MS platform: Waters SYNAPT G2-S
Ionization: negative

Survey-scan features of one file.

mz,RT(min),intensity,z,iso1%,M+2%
216.087,1.32,8.3e2,-,-,-
284.086,1.32,7.7e2,-,-,-
347.942,1.32,6.4e2,-,-,-
281.025,1.32,4.9e2,-,-,-
323.035,1.38,1.1e3,-,-,-
123.009,1.38,8.6e2,-,-,-
186.928,1.38,7.5e2,-,-,-
245.092,1.38,6.3e2,-,-,-
406.070,1.38,6.0e2,-,-,-
172.061,1.38,4.8e2,-,-,-
356.089,1.38,4.8e2,-,-,-
423.087,1.38,3.5e2,-,-,-
338.941,1.38,2.7e2,-,-,-
166.013,1.46,1.1e3,-,-,-
171.027,1.46,1.0e3,-,-,-
267.094,1.46,9.9e2,-,-,-
260.877,1.46,5.1e2,-,-,-
130.966,1.46,4.4e2,-,-,-
366.078,1.46,3.8e2,-,-,-
267.014,1.46,3.4e2,-,-,-
217.975,1.46,2.0e2,-,-,-
174.955,1.51,1.3e3,-,-,-
102.056,1.51,1.1e3,-,-,-
135.031,1.51,7.5e2,-,-,-
206.976,1.51,6.9e2,-,-,-
369.039,1.51,5.6e2,-,-,-
396.994,1.51,3.1e2,-,-,-
212.000,1.51,3.0e2,-,-,-
321.069,1.57,1.3e3,-,-,-
143.035,1.57,1.3e3,-,-,-
439.010,1.57,1.3e3,-,-,-
311.035,1.57,1.2e3,-,-,-
387.048,1.57,1.1e3,-,-,-
145.931,1.65,6.8e2,-,-,-
211.021,1.65,6.5e2,-,-,-
203.996,1.71,1.1e3,-,-,-
393.060,1.79,9.4e2,-,-,-
202.071,1.79,8.2e2,-,-,-
175.061,1.85,1.4e3,-,-,-
377.104,1.85,1.3e3,-,-,-
183.029,1.93,1.5e3,-,-,-
419.148,1.93,1.5e3,-,-,-
166.050,1.93,9.3e2,-,-,-
290.030,1.93,6.8e2,-,-,-
313.090,1.99,1.4e3,-,-,-
103.004,1.99,1.2e3,-,-,-
241.070,1.99,1.2e3,-,-,-
427.082,1.99,1.0e3,-,-,-
441.097,1.99,9.1e2,-,-,-
288.017,1.99,8.5e2,-,-,-
387.123,2.05,1.5e3,-,-,-
403.117,2.05,1.5e3,-,-,-
234.990,2.05,1.4e3,-,-,-
405.133,2.05,1.2e3,-,-,-
185.044,2.05,1.1e3,-,-,-
409.071,2.05,1.1e3,-,-,-
471.143,2.05,1.1e3,-,-,-
457.127,2.05,9.7e2,-,-,-
347.040,2.05,7.6e2,-,-,-
319.046,2.13,1.2e3,-,-,-
370.109,2.13,8.9e2,-,-,-
201.076,2.19,8.7e2,-,-,-
436.118,2.19,8.0e2,-,-,-
287.147,2.27,1.5e3,-,-,-
467.110,2.27,1.5e3,-,-,-
407.090,2.27,1.4e3,-,-,-
257.100,2.27,1.3e3,-,-,-
485.121,2.27,1.3e3,-,-,-
435.124,2.27,1.2e3,-,-,-
345.114,2.27,1.0e3,-,-,-
373.144,2.27,6.4e2,-,-,-
355.044,2.33,1.5e3,-,-,-
229.070,2.33,1.5e3,-,-,-
219.064,2.33,1.4e3,-,-,-
221.044,2.33,1.3e3,-,-,-
423.085,2.33,1.1e3,-,-,-
284.020,2.33,9.8e2,-,-,-
449.101,2.33,9.4e2,-,-,-
359.040,2.33,9.3e2,-,-,-
405.074,2.33,8.9e2,-,-,-
375.068,2.33,7.7e2,-,-,-
441.131,2.41,1.4e3,-,-,-
479.109,2.41,1.2e3,-,-,-
303.050,2.41,9.2e2,-,-,-
235.059,2.47,9.9e2,-,-,-
423.123,2.47,8.5e2,-,-,-
447.085,2.47,8.3e2,-,-,-
169.086,2.47,7.6e2,-,-,-
281.098,2.53,1.2e3,-,-,-
153.092,2.53,8.6e2,-,-,-
417.170,2.61,1.4e3,-,-,-
245.137,2.61,1.3e3,-,-,-
343.045,2.61,1.2e3,-,-,-
415.153,2.67,1.3e3,-,-,-
429.169,2.67,1.2e3,-,-,-
447.179,2.67,1.1e3,-,-,-
445.199,2.67,4.6e2,-,-,-
491.108,2.75,1.3e3,-,-,-
447.216,2.75,8.9e2,-,-,-
157.013,2.89,9.0e2,-,-,-
